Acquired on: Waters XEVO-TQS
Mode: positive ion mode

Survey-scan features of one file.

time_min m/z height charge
6.94 244.000 3.5e7 -
6.94 244.063 3.5e7 -
6.94 244.126 3.5e7 -
6.94 243.622 3.3e7 -
6.94 244.189 3.2e7 -
6.94 278.844 3.0e7 -
6.94 243.559 2.9e7 -
6.94 243.496 2.8e7 -
6.94 278.906 2.8e7 -
6.94 244.252 2.7e7 -
6.94 279.032 2.7e7 -
6.94 278.654 2.7e7 -
6.94 278.969 2.6e7 -
6.94 279.159 2.5e7 -
6.94 278.717 2.5e7 -
6.94 243.433 2.5e7 -
6.94 278.591 2.5e7 -
6.94 244.693 2.4e7 -
6.94 244.945 2.4e7 -
6.94 279.096 2.4e7 -
6.94 278.465 2.4e7 -
6.94 244.819 2.3e7 -
6.94 244.756 2.3e7 -
6.94 244.882 2.3e7 -
6.94 245.071 2.2e7 -
6.94 244.504 2.2e7 -
6.94 245.134 2.2e7 -
6.94 244.441 2.2e7 -
6.94 244.630 2.1e7 -
6.94 278.402 2.0e7 -
6.94 244.378 1.9e7 -
6.94 244.567 1.9e7 -
6.94 279.221 1.9e7 -
6.94 245.197 1.8e7 -
6.94 333.597 1.7e7 -
6.94 322.760 1.4e7 -
6.94 323.075 1.4e7 -
6.97 278.780 3.1e7 2
6.97 278.528 2.4e7 -
6.97 245.260 1.9e7 -
6.97 303.101 1.8e7 -
7.00 303.038 1.9e7 -
7.00 302.786 1.9e7 -
7.00 302.849 1.9e7 -
7.00 302.975 1.9e7 -
7.00 302.723 1.8e7 -
7.00 303.164 1.6e7 -
7.00 320.491 1.5e7 -
7.00 302.408 1.3e7 -
7.00 321.122 1.3e7 -
7.04 227.681 4.3e7 -
7.04 228.185 4.1e7 -
7.04 227.555 4.0e7 -
7.04 227.492 4.0e7 -
7.04 247.214 3.8e7 -
7.04 173.369 3.8e7 -
7.04 227.429 3.2e7 -
7.04 247.277 3.0e7 -
7.04 228.248 2.9e7 -
7.04 265.990 2.1e7 -
7.04 265.864 2.0e7 -
7.04 266.116 2.0e7 -
7.04 265.927 2.0e7 -
7.04 266.053 1.9e7 -
7.04 302.912 1.9e7 -
7.04 227.366 1.8e7 -
7.04 283.317 1.8e7 -
7.04 392.824 1.4e7 -
7.04 392.950 1.4e7 -
7.04 392.635 1.4e7 -
7.04 320.428 1.4e7 -
7.04 392.887 1.3e7 -
7.04 392.761 1.2e7 -
7.04 392.572 1.1e7 -
7.07 376.316 1.4e7 -
7.10 377.009 4.5e7 -
7.10 376.946 4.1e7 -
7.10 376.694 4.1e7 2
7.10 377.072 4.1e7 -
7.10 376.757 4.0e7 2
7.10 376.820 3.8e7 2
7.10 376.883 3.8e7 -
7.10 376.568 3.7e7 -
7.10 376.631 3.5e7 -
7.10 377.135 3.3e7 -
7.10 376.505 3.3e7 -
7.10 376.442 2.8e7 -
7.10 376.379 2.7e7 -
7.14 133.989 1.8e7 -
7.17 89.569 4.6e7 -
7.17 89.695 4.6e7 -
7.17 89.758 4.5e7 -
7.17 89.632 4.4e7 -
7.17 90.136 4.4e7 -
7.17 90.199 4.1e7 -
7.17 133.359 4.1e7 -
7.17 89.506 3.9e7 -
7.17 89.443 3.3e7 -
7.17 90.262 2.9e7 -
7.17 131.280 2.1e7 -
7.17 133.800 1.9e7 -
7.17 133.926 1.9e7 -
7.17 134.115 1.8e7 -
7.17 133.611 1.8e7 -
7.17 133.863 1.7e7 -
7.17 133.737 1.6e7 -
7.17 134.052 1.6e7 -
7.17 133.422 1.6e7 -
7.17 133.674 1.5e7 -
7.17 134.178 1.5e7 -
7.17 134.241 1.4e7 -
7.17 133.548 1.4e7 -
7.17 90.325 1.3e7 -
7.17 133.485 1.2e7 -
7.20 89.380 1.3e7 -
7.27 282.561 1.4e7 -
7.27 283.254 9.7e6 -
7.30 348.656 4.6e7 -
7.30 348.908 4.5e7 -
7.30 348.782 4.5e7 -
7.30 349.034 4.2e7 -
7.30 348.593 4.2e7 -
7.30 348.845 4.2e7 -
7.30 349.097 4.1e7 -
7.30 348.719 4.1e7 -
7.30 348.530 4.0e7 -
7.30 150.749 3.7e7 -
7.30 349.160 3.4e7 -
7.30 151.127 3.1e7 -
7.30 280.293 3.1e7 -
7.30 151.190 2.6e7 -
7.30 150.371 2.6e7 -
7.34 150.812 3.7e7 -
7.34 150.938 3.7e7 -
7.34 150.875 3.6e7 -
7.34 150.686 3.4e7 -
7.34 151.064 3.4e7 -
7.34 150.560 3.4e7 -
7.34 151.001 3.3e7 -
7.34 150.623 3.3e7 -
7.34 150.497 3.0e7 -
7.34 150.434 2.7e7 -
7.34 319.294 2.1e7 -
7.34 319.987 1.5e7 -
7.34 318.286 1.5e7 -
7.34 319.609 1.3e7 -
7.34 319.735 1.3e7 -
7.34 320.050 1.2e7 -
7.34 319.546 1.2e7 -
7.37 319.357 1.6e7 -
7.37 319.672 1.5e7 -
7.37 319.483 1.5e7 -
7.37 319.861 1.3e7 -
7.37 319.420 1.3e7 -
7.40 303.479 1.5e7 -
7.40 431.196 1.4e7 -
7.40 334.353 1.2e7 -
7.40 149.237 1.2e7 -
7.44 188.113 2.4e7 -
7.44 188.176 2.2e7 -
7.44 187.924 2.1e7 -
7.44 188.050 2.1e7 -
7.44 187.987 2.1e7 -
7.44 305.055 1.9e7 -
7.44 187.609 1.8e7 -
7.44 458.037 1.8e7 -
7.44 304.866 1.7e7 -
7.44 457.974 1.7e7 2
7.44 304.803 1.7e7 -
7.44 458.226 1.6e7 -
7.44 458.163 1.6e7 -
7.44 334.164 1.6e7 -
7.44 334.227 1.6e7 -
7.44 333.849 1.5e7 -
7.44 458.415 1.5e7 -
7.44 334.038 1.5e7 -
7.44 457.848 1.5e7 -
7.44 333.975 1.5e7 -
7.44 361.572 1.5e7 -
7.44 304.677 1.5e7 -
7.44 457.911 1.5e7 -
7.44 457.785 1.4e7 -
7.44 486.327 1.1e7 -
7.44 486.201 1.0e7 -
7.44 486.138 1.0e7 -
7.44 430.377 9.7e6 -
7.47 304.614 1.8e7 -
7.47 458.100 1.8e7 -
7.47 333.660 1.8e7 -
7.47 304.929 1.7e7 -
7.47 333.723 1.7e7 -
7.47 458.289 1.7e7 -
7.47 304.740 1.7e7 -
7.47 305.181 1.7e7 -
7.47 333.786 1.7e7 -
7.47 458.352 1.6e7 -
7.47 305.118 1.6e7 -
7.47 305.244 1.6e7 -
7.47 334.101 1.5e7 -
7.47 333.912 1.5e7 -
7.47 361.635 1.3e7 -
7.47 305.307 1.3e7 -
7.47 321.689 1.3e7 -
7.47 334.290 1.2e7 -
7.47 486.075 1.2e7 -
7.47 322.130 1.1e7 -
7.50 321.752 1.4e7 -
7.57 171.857 3.3e7 -
7.57 154.593 3.0e7 -
7.57 171.731 2.9e7 -
7.57 172.109 2.9e7 -
7.57 154.467 2.8e7 -
7.57 171.479 2.7e7 -
7.57 94.483 2.4e7 -
7.60 449.468 4.6e7 -
7.60 449.405 4.3e7 -
7.60 154.971 3.4e7 -
7.60 154.719 3.4e7 -
7.60 154.845 3.3e7 -
7.60 171.920 3.2e7 -
7.60 155.097 3.2e7 -
7.60 155.034 3.2e7 -
7.60 154.908 3.2e7 -
7.60 172.172 3.2e7 -
7.60 172.046 3.2e7 -
7.60 171.983 3.2e7 -
7.60 171.668 3.1e7 -
7.60 94.735 3.1e7 -
7.60 154.656 3.0e7 -
7.60 171.794 3.0e7 -
7.60 154.530 3.0e7 -
7.60 394.903 3.0e7 -
7.60 171.605 2.9e7 -
7.60 94.609 2.9e7 -
7.60 171.542 2.8e7 -
7.60 155.160 2.8e7 -
7.60 94.546 2.6e7 -
7.60 450.854 2.6e7 -
7.60 365.164 2.5e7 -
7.60 450.917 2.4e7 -
7.60 172.235 2.4e7 -
7.60 172.298 1.9e7 -
7.60 408.450 1.8e7 -
7.64 84.150 4.5e7 -
7.64 393.391 4.3e7 -
7.64 83.520 4.1e7 -
7.64 83.457 3.7e7 -
7.64 84.213 3.6e7 -
7.64 94.798 3.4e7 -
7.64 94.924 3.4e7 -
7.64 449.342 3.3e7 -
7.64 94.987 3.3e7 -
7.64 154.782 3.3e7 -
7.64 365.038 3.3e7 -
7.64 95.113 3.2e7 -
7.64 364.786 3.2e7 -
7.64 364.912 3.1e7 -
7.64 364.975 3.1e7 -
7.64 95.176 3.1e7 -
7.64 365.101 3.0e7 -
7.64 364.723 3.0e7 2
7.64 94.672 3.0e7 -
7.64 364.849 2.9e7 -
7.64 364.597 2.8e7 -
7.64 364.660 2.8e7 -
7.64 292.075 2.5e7 -
7.64 364.471 2.5e7 -
7.64 292.012 2.4e7 -
7.64 292.138 2.4e7 -
7.64 155.223 2.4e7 -
7.64 291.886 2.3e7 -
7.64 451.043 2.2e7 -
7.64 450.980 2.2e7 -
7.64 171.416 2.2e7 -
7.64 364.408 2.1e7 -
7.64 291.760 2.1e7 -
7.64 291.634 2.0e7 -
7.64 292.201 2.0e7 -
7.67 411.285 4.6e7 -
7.67 95.050 3.3e7 -
7.67 84.276 2.4e7 -
7.67 95.239 2.4e7 -
7.67 250.679 2.3e7 -
7.67 430.629 2.1e7 -
7.70 148.670 2.4e7 -
7.70 149.174 2.4e7 -
7.70 148.418 2.1e7 -
7.74 148.796 2.9e7 -
7.74 148.859 2.8e7 -
7.74 148.985 2.8e7 -
7.74 148.922 2.8e7 -
7.74 149.111 2.5e7 -
7.74 430.755 2.3e7 -
7.74 148.481 2.3e7 -
7.74 453.941 2.2e7 -
7.74 451.862 2.1e7 -
7.77 414.058 3.6e7 -
7.77 414.121 3.4e7 -
7.77 149.048 2.7e7 -
7.77 148.733 2.7e7 -
7.77 148.544 2.6e7 -
7.77 148.607 2.4e7 -
7.77 430.818 2.4e7 -
7.77 409.143 2.4e7 -
7.77 265.927 2.4e7 -
7.77 149.867 2.2e7 -
7.77 149.804 2.2e7 -
7.77 451.988 2.1e7 -
7.77 431.133 1.9e7 -
7.80 302.093 4.5e7 -
7.80 260.319 4.4e7 -
7.80 413.869 3.7e7 -
7.80 413.680 3.6e7 -
7.80 409.710 3.3e7 2
7.80 409.647 3.0e7 -
7.80 409.458 2.8e7 -
7.80 409.395 2.7e7 -
7.80 409.017 2.5e7 -
7.80 250.868 2.4e7 -
7.80 250.616 2.4e7 -
7.80 408.765 2.4e7 2
7.80 393.328 2.4e7 -
7.80 430.692 2.3e7 -
7.80 250.742 2.3e7 -
7.80 149.741 2.2e7 -
7.80 149.930 2.2e7 -
7.80 149.678 2.1e7 -
7.80 453.626 1.9e7 -
7.80 435.921 1.8e7 -
7.84 318.538 4.4e7 -
7.84 301.526 4.2e7 -
7.84 301.463 3.9e7 -
7.84 279.978 3.5e7 -
7.84 94.861 3.3e7 -
7.84 280.104 3.3e7 -
7.84 280.041 3.2e7 -
7.84 409.899 3.1e7 -
7.84 279.663 3.1e7 -
7.84 409.962 3.1e7 -
7.84 409.773 3.1e7 -
7.84 409.584 3.0e7 -
7.84 280.167 3.0e7 -
7.84 410.088 2.9e7 -
7.84 394.399 2.9e7 -
7.84 408.954 2.6e7 -
7.84 260.949 2.6e7 -
7.84 409.080 2.6e7 -
7.84 408.828 2.6e7 -
7.84 250.805 2.6e7 -
7.84 250.931 2.5e7 -
7.84 364.534 2.5e7 -
7.84 430.881 2.5e7 -
7.84 261.138 2.4e7 -
7.84 430.944 2.4e7 -
7.84 265.990 2.3e7 -
7.84 291.949 2.3e7 -
7.84 260.634 2.3e7 -
7.84 395.218 2.3e7 -
7.84 279.411 2.3e7 -
7.84 260.571 2.3e7 -
7.84 409.332 2.2e7 -
7.84 408.576 2.2e7 -
7.84 251.183 2.1e7 -
7.84 430.503 2.1e7 -
7.84 408.513 2.1e7 -
7.84 149.993 2.0e7 -
7.84 454.068 2.0e7 -
7.84 454.130 2.0e7 -
7.84 405.678 2.0e7 -
7.84 451.673 1.9e7 -
7.87 318.475 4.3e7 -
7.87 319.168 4.1e7 -
7.87 318.412 4.0e7 -
7.87 413.995 3.7e7 -
7.87 279.852 3.6e7 -
7.87 279.789 3.3e7 -
7.87 410.025 3.3e7 -
7.87 279.915 3.3e7 -
7.87 318.349 3.3e7 -
7.87 279.726 3.2e7 -
7.87 279.600 3.2e7 -
7.87 302.219 2.9e7 -
7.87 394.840 2.8e7 -
7.87 279.537 2.8e7 -
7.87 394.714 2.8e7 -
7.87 408.891 2.7e7 -
7.87 394.651 2.7e7 -
7.87 394.966 2.7e7 -
7.87 395.029 2.7e7 -
7.87 280.230 2.7e7 -
7.87 261.012 2.7e7 -
7.87 279.474 2.6e7 -
7.87 395.092 2.6e7 -
7.87 260.886 2.6e7 -
7.87 250.994 2.6e7 -
7.87 251.057 2.6e7 -
7.87 408.702 2.5e7 2
7.87 260.823 2.5e7 -
7.87 395.155 2.4e7 -
7.87 260.760 2.3e7 -
